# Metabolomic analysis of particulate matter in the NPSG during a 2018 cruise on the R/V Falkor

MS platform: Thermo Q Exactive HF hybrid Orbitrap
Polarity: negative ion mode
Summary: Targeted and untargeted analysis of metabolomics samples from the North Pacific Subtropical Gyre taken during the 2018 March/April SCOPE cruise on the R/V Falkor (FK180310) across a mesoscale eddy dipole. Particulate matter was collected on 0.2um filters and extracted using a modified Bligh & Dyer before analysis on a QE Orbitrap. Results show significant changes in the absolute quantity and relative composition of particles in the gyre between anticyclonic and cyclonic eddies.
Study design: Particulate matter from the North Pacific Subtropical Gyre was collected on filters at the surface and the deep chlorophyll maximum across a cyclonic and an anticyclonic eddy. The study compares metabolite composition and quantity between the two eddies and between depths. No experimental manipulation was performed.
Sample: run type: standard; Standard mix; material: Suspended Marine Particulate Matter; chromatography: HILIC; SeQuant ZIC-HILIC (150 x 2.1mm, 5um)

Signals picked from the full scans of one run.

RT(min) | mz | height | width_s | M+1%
17.09 | 127.039 | 1.0e5 | 26 | -
17.09 | 213.149 | 9.9e4 | 7 | -
17.09 | 310.898 | 8.7e4 | 5 | -
17.10 | 61.027 | 2.8e5 | 16 | -
17.12 | 121.051 | 3.7e5 | 6 | -
17.12 | 94.963 | 9.5e4 | 6 | -
17.12 | 193.973 | 8.5e4 | 7 | -
17.15 | 186.933 | 1.3e5 | 31 | -
17.15 | 107.037 | 1.1e5 | 6 | -
17.16 | 110.035 | 5.1e5 | 6 | -
17.16 | 82.040 | 4.4e5 | 11 | -
17.16 | 125.035 | 4.2e5 | 11 | -
17.16 | 111.055 | 4.2e5 | 8 | -
17.16 | 108.019 | 4.2e5 | 9 | -
17.16 | 111.019 | 3.2e5 | 6 | -
17.16 | 60.957 | 1.9e5 | 6 | -
17.16 | 139.050 | 1.8e5 | 34 | -
17.16 | 165.041 | 1.1e5 | 5 | -
17.18 | 159.067 | 5.9e5 | 10 | -
17.19 | 107.024 | 5.5e5 | 6 | -
17.19 | 61.002 | 3.3e5 | 6 | -
17.19 | 100.039 | 1.3e5 | 26 | -
17.19 | 149.994 | 9.7e4 | 45 | -
17.21 | 175.062 | 7.7e5 | 6 | -
17.21 | 150.066 | 7.7e5 | 6 | -
17.21 | 133.051 | 6.8e5 | 6 | -
17.21 | 147.067 | 6.3e5 | 5 | -
17.21 | 124.051 | 5.7e5 | 6 | -
17.21 | 162.067 | 5.4e5 | 22 | -
17.21 | 95.024 | 5.3e5 | 9 | -
17.21 | 121.040 | 5.2e5 | 5 | -
17.21 | 90.009 | 5.2e5 | 4 | -
17.21 | 149.046 | 5.1e5 | 5 | -
17.21 | 93.008 | 5.1e5 | 7 | -
17.21 | 160.051 | 4.7e5 | 5 | -
17.21 | 116.024 | 4.4e5 | 5 | -
17.21 | 133.040 | 4.1e5 | 5 | -
17.21 | 186.078 | 4.1e5 | 10 | -
17.21 | 119.024 | 4.1e5 | 7 | -
17.21 | 150.030 | 3.8e5 | 7 | -
17.21 | 161.046 | 3.8e5 | 9 | -
17.21 | 177.078 | 3.8e5 | 6 | -
17.21 | 202.073 | 3.8e5 | 8 | -
17.21 | 228.089 | 3.7e5 | 6 | -
17.21 | 198.078 | 3.6e5 | 6 | -
17.21 | 164.046 | 3.6e5 | 8 | -
17.21 | 172.062 | 3.5e5 | 9 | -
17.21 | 146.035 | 3.1e5 | 7 | -
17.21 | 190.073 | 3.1e5 | 10 | -
17.21 | 173.046 | 3.1e5 | 5 | -
17.21 | 135.055 | 3.0e5 | 7 | -
17.21 | 146.071 | 3.0e5 | 8 | -
17.21 | 166.061 | 3.0e5 | 20 | -
17.21 | 173.082 | 2.9e5 | 6 | -
17.21 | 96.056 | 2.8e5 | 11 | -
17.21 | 201.078 | 2.8e5 | 6 | -
17.21 | 138.030 | 2.7e5 | 10 | -
17.21 | 61.027 | 2.6e5 | 22 | -
17.21 | 67.029 | 2.5e5 | 8 | -
17.21 | 108.056 | 2.4e5 | 6 | -
17.21 | 89.013 | 2.2e5 | 5 | -
17.21 | 184.062 | 2.1e5 | 8 | -
17.21 | 185.082 | 2.1e5 | 8 | -
17.21 | 134.071 | 2.0e5 | 37 | -
17.21 | 191.057 | 1.9e5 | 6 | -
17.21 | 188.057 | 1.8e5 | 6 | -
17.21 | 176.046 | 1.8e5 | 4 | -
17.21 | 204.089 | 1.6e5 | 7 | -
17.21 | 200.094 | 1.5e5 | 27 | -
17.21 | 151.050 | 1.5e5 | 7 | -
17.21 | 158.046 | 1.2e5 | 6 | -
17.21 | 110.024 | 1.2e5 | 28 | -
17.22 | 60.974 | 1.6e5 | 16 | -
17.24 | 312.397 | 9.4e4 | 6 | -
17.24 | 89.023 | 9.1e4 | 8 | -
17.24 | 103.039 | 8.8e4 | 19 | -
17.35 | 190.073 | 1.3e5 | 5 | -
17.35 | 311.399 | 1.2e5 | 13 | -
17.35 | 92.049 | 8.7e4 | 9 | -
17.36 | 174.066 | 9.8e4 | 6 | -
17.36 | 233.191 | 9.3e4 | 10 | -
17.36 | 150.958 | 8.2e4 | 17 | -
17.38 | 60.957 | 2.2e5 | 10 | -
17.38 | 261.913 | 1.0e5 | 8 | -
17.38 | 288.958 | 8.8e4 | 9 | -
17.39 | 165.077 | 1.6e5 | 7 | -
17.41 | 60.869 | 4.7e5 | 8 | -
17.41 | 220.945 | 1.3e5 | 14 | -
17.41 | 146.024 | 1.2e5 | 10 | -
17.41 | 277.130 | 9.1e4 | 21 | -
17.44 | 129.091 | 1.5e5 | 48 | -
17.44 | 213.073 | 1.4e5 | 15 | -
17.47 | 203.093 | 1.4e5 | 18 | -
17.47 | 85.028 | 1.4e5 | 15 | -
17.48 | 111.936 | 1.2e5 | 29 | -
17.48 | 198.956 | 9.9e4 | 26 | -
17.51 | 227.271 | 2.0e5 | 35 | -
17.53 | 61.017 | 5.0e5 | 3 | -
17.53 | 60.975 | 1.6e5 | 35 | -
17.54 | 84.019 | 1.2e5 | 10 | -
17.56 | 82.040 | 5.6e5 | 25 | -
17.56 | 114.019 | 2.5e5 | 24 | -
17.56 | 191.057 | 1.6e5 | 23 | -
17.56 | 174.067 | 1.4e5 | 10 | -
17.56 | 177.041 | 8.6e4 | 4 | -
17.57 | 105.935 | 1.2e5 | 21 | -
17.57 | 150.958 | 8.1e4 | 6 | -
17.59 | 61.002 | 4.2e5 | 8 | -
17.59 | 255.923 | 1.4e5 | 14 | -
17.59 | 149.962 | 9.2e4 | 9 | -
17.61 | 60.956 | 2.7e5 | 48 | -
17.61 | 61.017 | 2.4e5 | 9 | -
17.61 | 110.043 | 1.9e5 | 9 | -
17.61 | 84.008 | 1.5e5 | 34 | -
17.61 | 100.039 | 9.3e4 | 17 | -
17.62 | 131.035 | 7.5e5 | 16 | -
17.62 | 60.870 | 5.9e5 | 10 | -
17.62 | 60.967 | 4.6e5 | 8 | -
17.62 | 188.057 | 1.7e5 | 12 | -
17.62 | 60.978 | 1.4e5 | 21 | -
17.62 | 176.046 | 1.3e5 | 11 | -
17.62 | 99.044 | 1.2e5 | 8 | -
17.62 | 210.078 | 1.1e5 | 6 | -
17.62 | 89.023 | 1.1e5 | 10 | -
17.62 | 105.959 | 8.8e4 | 11 | -
17.62 | 200.094 | 8.3e4 | 7 | -
17.64 | 116.933 | 1.6e5 | 37 | -
17.65 | 80.964 | 4.7e5 | 33 | -
17.65 | 210.059 | 1.9e5 | 31 | -
17.65 | 184.062 | 1.7e5 | 19 | -
17.65 | 166.054 | 1.3e5 | 20 | -
17.65 | 135.982 | 1.3e5 | 16 | -
17.67 | 61.009 | 1.8e5 | 35 | -
17.67 | 60.974 | 1.5e5 | 7 | -
17.67 | 139.937 | 1.0e5 | 12 | -
17.68 | 143.070 | 1.4e5 | 25 | -
17.68 | 185.082 | 1.3e5 | 16 | -
17.68 | 160.062 | 1.1e5 | 20 | -
17.68 | 225.089 | 1.1e5 | 13 | -
17.70 | 137.940 | 5.3e5 | 159 | -
17.70 | 61.027 | 3.1e5 | 12 | -
17.70 | 121.028 | 2.0e5 | 9 | -
17.70 | 103.039 | 1.2e5 | 31 | -
17.71 | 60.947 | 2.1e5 | 30 | -
17.71 | 60.980 | 1.5e5 | 12 | -
17.73 | 122.035 | 7.5e5 | 5 | -
17.73 | 134.035 | 7.2e5 | 15 | -
17.73 | 107.024 | 5.1e5 | 5 | -
17.73 | 107.043 | 4.0e5 | 16 | -
17.73 | 90.009 | 3.6e5 | 10 | -
17.73 | 189.078 | 3.5e5 | 11 | -
17.73 | 161.046 | 3.1e5 | 5 | -
17.73 | 186.078 | 3.1e5 | 27 | -
17.73 | 202.073 | 2.9e5 | 10 | -
17.73 | 150.030 | 1.9e5 | 20 | -
17.73 | 135.030 | 1.7e5 | 12 | -
17.73 | 203.093 | 1.7e5 | 6 | -
17.73 | 191.093 | 1.4e5 | 20 | -
17.73 | 142.040 | 1.1e5 | 7 | -
17.74 | 65.997 | 5.3e5 | 28 | -
17.74 | 113.034 | 2.3e5 | 4 | -
17.74 | 140.046 | 2.2e5 | 7 | -
17.74 | 123.019 | 2.0e5 | 16 | -
17.74 | 134.071 | 2.0e5 | 21 | -
17.74 | 96.056 | 1.9e5 | 14 | -
17.74 | 139.050 | 1.8e5 | 21 | -
17.74 | 149.994 | 1.1e5 | 10 | -
17.74 | 207.088 | 9.6e4 | 6 | -
17.76 | 61.036 | 2.0e5 | 48 | -
17.76 | 227.275 | 1.9e5 | 20 | -
17.76 | 186.933 | 1.3e5 | 43 | -
17.76 | 127.039 | 1.1e5 | 15 | -
17.79 | 60.974 | 1.5e5 | 20 | -
17.79 | 208.949 | 1.1e5 | 25 | -
17.79 | 253.925 | 9.1e4 | 7 | -
17.80 | 115.075 | 2.7e5 | 42 | -
17.80 | 178.062 | 1.8e5 | 18 | -
17.80 | 213.073 | 1.5e5 | 15 | -
17.82 | 99.044 | 1.6e5 | 26 | -
17.82 | 166.054 | 1.3e5 | 10 | -
17.82 | 133.059 | 1.2e5 | 28 | -
17.86 | 171.138 | 1.4e5 | 59 | -
17.88 | 76.969 | 1.5e5 | 46 | -
17.88 | 157.015 | 1.4e5 | 83 | -
17.88 | 288.958 | 1.2e5 | 20 | -
17.88 | 238.949 | 1.1e5 | 9 | -
17.90 | 215.093 | 9.8e4 | 7 | -
17.90 | 174.941 | 7.9e4 | 9 | -
17.91 | 140.965 | 3.8e5 | 225 | -
17.91 | 158.008 | 1.4e5 | 11 | -
17.91 | 310.898 | 1.3e5 | 12 | -
17.93 | 85.028 | 1.4e5 | 24 | -
17.94 | 61.009 | 1.9e5 | 25 | -
17.96 | 135.982 | 1.0e5 | 16 | -
17.97 | 164.082 | 1.1e5 | 29 | -
17.99 | 60.870 | 6.2e5 | 4 | -
18.00 | 214.081 | 1.3e5 | 15 | -
18.02 | 191.057 | 1.7e5 | 6 | -
18.02 | 210.078 | 1.7e5 | 9 | -
18.02 | 60.974 | 1.6e5 | 12 | -
18.02 | 178.062 | 1.4e5 | 13 | -
18.02 | 176.046 | 1.4e5 | 25 | -
18.02 | 160.062 | 1.3e5 | 8 | -
18.02 | 60.979 | 1.2e5 | 11 | -
18.02 | 184.062 | 1.1e5 | 12 | -
18.02 | 232.084 | 1.1e5 | 7 | -
18.02 | 98.035 | 1.1e5 | 7 | -
18.02 | 110.024 | 1.1e5 | 15 | -
18.03 | 69.008 | 2.2e5 | 7 | -
18.03 | 61.017 | 1.9e5 | 5 | -
18.03 | 228.089 | 1.7e5 | 32 | -
18.03 | 213.073 | 1.4e5 | 6 | -
18.03 | 94.004 | 1.1e5 | 5 | -
18.03 | 204.089 | 9.3e4 | 10 | -
18.05 | 107.037 | 1.3e5 | 7 | -
18.05 | 156.056 | 1.3e5 | 5 | -
18.05 | 156.942 | 1.2e5 | 42 | -
18.05 | 151.050 | 1.1e5 | 29 | -
18.06 | 113.035 | 2.1e5 | 16 | -
18.06 | 199.062 | 9.8e4 | 6 | -
18.09 | 89.023 | 1.0e5 | 7 | -
18.11 | 147.030 | 1.4e5 | 18 | -
18.11 | 225.089 | 1.4e5 | 15 | -
18.11 | 198.956 | 1.1e5 | 8 | -
18.13 | 311.897 | 1.3e5 | 10 | -
18.13 | 149.994 | 1.0e5 | 4 | -
18.13 | 127.039 | 1.0e5 | 10 | -
18.14 | 193.973 | 1.1e5 | 9 | -
18.17 | 208.949 | 9.2e4 | 5 | -
18.19 | 135.970 | 1.6e5 | 39 | -
18.19 | 203.057 | 1.0e5 | 10 | -
18.20 | 108.056 | 1.3e5 | 21 | -
18.20 | 220.945 | 1.1e5 | 13 | -
18.22 | 66.009 | 5.6e5 | 15 | -
18.22 | 60.974 | 1.7e5 | 8 | -
18.22 | 67.029 | 1.6e5 | 12 | -
18.22 | 84.019 | 1.4e5 | 15 | -
18.22 | 135.030 | 1.4e5 | 7 | -
18.22 | 104.024 | 1.3e5 | 21 | -
18.22 | 94.004 | 1.2e5 | 10 | -
18.22 | 98.035 | 1.2e5 | 12 | -
18.22 | 85.028 | 1.1e5 | 6 | -
18.23 | 61.010 | 1.5e5 | 7 | -
18.23 | 60.979 | 1.3e5 | 9 | -
18.26 | 89.013 | 1.9e5 | 6 | -
18.26 | 108.039 | 1.5e5 | 23 | -
18.26 | 174.067 | 1.2e5 | 9 | -
18.26 | 112.039 | 1.2e5 | 10 | -
18.26 | 204.089 | 1.2e5 | 7 | -
18.26 | 76.003 | 1.1e5 | 14 | -
18.26 | 200.057 | 1.1e5 | 6 | -
18.26 | 149.035 | 8.6e4 | 6 | -
18.28 | 119.060 | 1.5e5 | 25 | -
18.28 | 183.067 | 1.4e5 | 12 | -
18.28 | 149.994 | 1.1e5 | 14 | -
18.28 | 105.959 | 1.0e5 | 13 | -
18.28 | 255.100 | 9.6e4 | 8 | -
18.29 | 143.070 | 1.2e5 | 6 | -
18.31 | 61.001 | 6.7e5 | 7 | -
18.31 | 311.399 | 1.0e5 | 6 | -
18.32 | 61.027 | 2.9e5 | 8 | -
18.32 | 241.923 | 1.2e5 | 10 | -
18.34 | 227.273 | 2.1e5 | 38 | -
18.34 | 160.062 | 1.2e5 | 17 | -
18.37 | 133.984 | 5.2e5 | 119 | -
18.37 | 310.897 | 1.0e5 | 11 | -
18.39 | 166.054 | 1.1e5 | 15 | -
18.42 | 249.970 | 1.6e5 | 31 | -
18.42 | 208.949 | 7.9e4 | 5 | -
18.43 | 210.078 | 2.2e5 | 12 | -
18.43 | 185.082 | 1.8e5 | 26 | -
18.43 | 115.029 | 1.4e5 | 7 | -
18.43 | 311.898 | 1.3e5 | 15 | -
18.43 | 174.940 | 9.0e4 | 35 | -
18.43 | 129.018 | 8.2e4 | 16 | -
18.45 | 244.926 | 1.0e5 | 12 | -
18.49 | 111.936 | 1.6e5 | 57 | -
18.49 | 127.039 | 1.2e5 | 9 | -
18.51 | 220.944 | 1.4e5 | 5 | -
18.51 | 277.130 | 1.2e5 | 19 | -
18.52 | 61.027 | 2.8e5 | 13 | -
18.54 | 171.138 | 1.1e5 | 24 | -
18.54 | 230.967 | 1.0e5 | 20 | -
18.55 | 108.019 | 7.7e5 | 5 | -
18.55 | 175.062 | 7.7e5 | 4 | -
18.55 | 171.067 | 7.0e5 | 4 | -
18.55 | 97.040 | 6.8e5 | 5 | -
18.55 | 98.024 | 6.8e5 | 5 | -
18.55 | 149.046 | 6.8e5 | 5 | -
18.55 | 93.008 | 6.7e5 | 4 | -
18.55 | 111.055 | 6.4e5 | 4 | -
18.55 | 125.035 | 6.2e5 | 4 | -
18.55 | 121.040 | 6.2e5 | 4 | -
18.55 | 186.078 | 6.0e5 | 4 | -
18.55 | 189.078 | 5.7e5 | 4 | -
18.55 | 137.035 | 5.6e5 | 5 | -
18.55 | 138.066 | 5.5e5 | 4 | -
18.55 | 177.078 | 5.4e5 | 5 | -
18.55 | 161.046 | 5.3e5 | 5 | -
18.55 | 60.869 | 5.3e5 | 24 | -
18.55 | 90.009 | 5.0e5 | 8 | -
18.55 | 99.019 | 5.0e5 | 6 | -
18.55 | 160.051 | 5.0e5 | 4 | -
18.55 | 187.062 | 5.0e5 | 7 | -
18.55 | 147.067 | 4.6e5 | 4 | -
18.55 | 152.046 | 4.5e5 | 6 | -
18.55 | 173.046 | 4.2e5 | 11 | -
18.55 | 96.008 | 4.1e5 | 6 | -
18.55 | 146.035 | 4.0e5 | 8 | -
18.55 | 116.024 | 4.0e5 | 5 | -
18.55 | 113.035 | 3.9e5 | 8 | -
18.55 | 164.046 | 3.9e5 | 5 | -
18.55 | 190.073 | 3.9e5 | 7 | -
18.55 | 94.004 | 3.8e5 | 12 | -
18.55 | 166.062 | 3.7e5 | 5 | -
18.55 | 172.062 | 3.6e5 | 22 | -
18.55 | 94.029 | 3.6e5 | 8 | -
18.55 | 140.046 | 3.6e5 | 13 | -
18.55 | 150.030 | 3.3e5 | 8 | -
18.55 | 138.030 | 3.1e5 | 12 | -
18.55 | 151.062 | 3.0e5 | 7 | -
18.55 | 120.019 | 3.0e5 | 6 | -
18.55 | 134.071 | 2.8e5 | 12 | -
18.55 | 146.071 | 2.8e5 | 14 | -
18.55 | 188.057 | 2.7e5 | 9 | -
18.55 | 135.030 | 2.7e5 | 6 | -
18.55 | 179.057 | 2.5e5 | 12 | -
18.55 | 193.073 | 2.4e5 | 11 | -
18.55 | 184.062 | 2.3e5 | 27 | -
18.55 | 154.061 | 2.3e5 | 10 | -
18.55 | 76.987 | 2.2e5 | 13 | -
18.55 | 160.062 | 2.0e5 | 6 | -
18.55 | 176.046 | 2.0e5 | 17 | -
18.55 | 137.046 | 1.8e5 | 11 | -
18.55 | 76.003 | 1.8e5 | 9 | -
18.55 | 165.077 | 1.8e5 | 53 | -
18.55 | 126.030 | 1.8e5 | 5 | -
18.55 | 228.089 | 1.7e5 | 15 | -
18.55 | 110.024 | 1.7e5 | 19 | -
18.55 | 183.067 | 1.6e5 | 13 | -
18.55 | 176.057 | 1.3e5 | 11 | -
18.55 | 229.084 | 1.3e5 | 12 | -
18.55 | 219.088 | 1.2e5 | 18 | -
18.55 | 200.057 | 1.2e5 | 11 | -
18.55 | 141.030 | 1.2e5 | 11 | -
18.58 | 94.992 | 9.5e4 | 21 | -
18.61 | 60.974 | 1.5e5 | 16 | -
18.63 | 60.982 | 6.8e5 | 5 | -
18.63 | 165.041 | 9.1e4 | 14 | -
18.65 | 61.017 | 6.3e5 | 4 | -
18.65 | 114.935 | 2.2e5 | 43 | -
18.65 | 105.935 | 1.3e5 | 51 | -
18.66 | 61.036 | 2.1e5 | 17 | -
18.66 | 85.028 | 1.3e5 | 13 | -
18.66 | 253.925 | 1.2e5 | 8 | -
18.66 | 200.094 | 1.2e5 | 12 | -
18.68 | 108.039 | 1.3e5 | 13 | -
18.68 | 174.078 | 8.7e4 | 13 | -
18.69 | 227.270 | 1.7e5 | 51 | -
18.71 | 127.050 | 1.2e5 | 7 | -
18.71 | 119.060 | 1.1e5 | 17 | -
18.71 | 143.070 | 1.0e5 | 17 | -
18.72 | 110.043 | 1.9e5 | 15 | -
18.72 | 89.013 | 1.7e5 | 15 | -
18.72 | 116.933 | 1.2e5 | 44 | -
18.74 | 135.970 | 1.6e5 | 15 | -
18.74 | 288.958 | 1.1e5 | 7 | -
18.75 | 61.027 | 2.3e5 | 19 | -
18.75 | 105.959 | 1.1e5 | 16 | -
18.77 | 311.898 | 9.9e4 | 9 | -
18.77 | 254.425 | 8.4e4 | 13 | -
18.77 | 135.982 | 8.4e4 | 4 | -
18.78 | 149.994 | 1.3e5 | 19 | -
18.78 | 76.969 | 1.1e5 | 10 | -
18.80 | 84.019 | 2.0e5 | 8 | -
18.80 | 214.080 | 1.6e5 | 15 | -
18.80 | 228.089 | 1.5e5 | 9 | -
18.80 | 158.046 | 1.3e5 | 6 | -
18.80 | 60.977 | 1.2e5 | 10 | -
18.80 | 210.078 | 1.1e5 | 24 | -
18.81 | 133.051 | 4.3e5 | 5 | -
18.81 | 196.062 | 1.2e5 | 8 | -
18.81 | 217.073 | 1.1e5 | 10 | -
18.86 | 150.959 | 9.3e4 | 12 | -
18.87 | 60.957 | 2.6e5 | 17 | -
18.89 | 238.949 | 8.5e4 | 8 | -
18.91 | 225.089 | 1.3e5 | 17 | -
18.92 | 97.040 | 2.8e5 | 7 | -
18.92 | 146.024 | 1.2e5 | 63 | -
18.92 | 176.046 | 1.1e5 | 30 | -
18.92 | 89.023 | 9.2e4 | 13 | -
18.94 | 107.024 | 6.4e5 | 4 | -
18.94 | 108.019 | 5.3e5 | 4 | -
18.94 | 61.017 | 5.1e5 | 8 | -
18.94 | 93.008 | 4.3e5 | 5 | -
18.94 | 94.004 | 2.7e5 | 5 | -
18.94 | 178.062 | 1.6e5 | 8 | -
18.94 | 110.024 | 1.5e5 | 23 | -
18.94 | 184.062 | 1.4e5 | 15 | -
18.94 | 193.073 | 1.4e5 | 6 | -
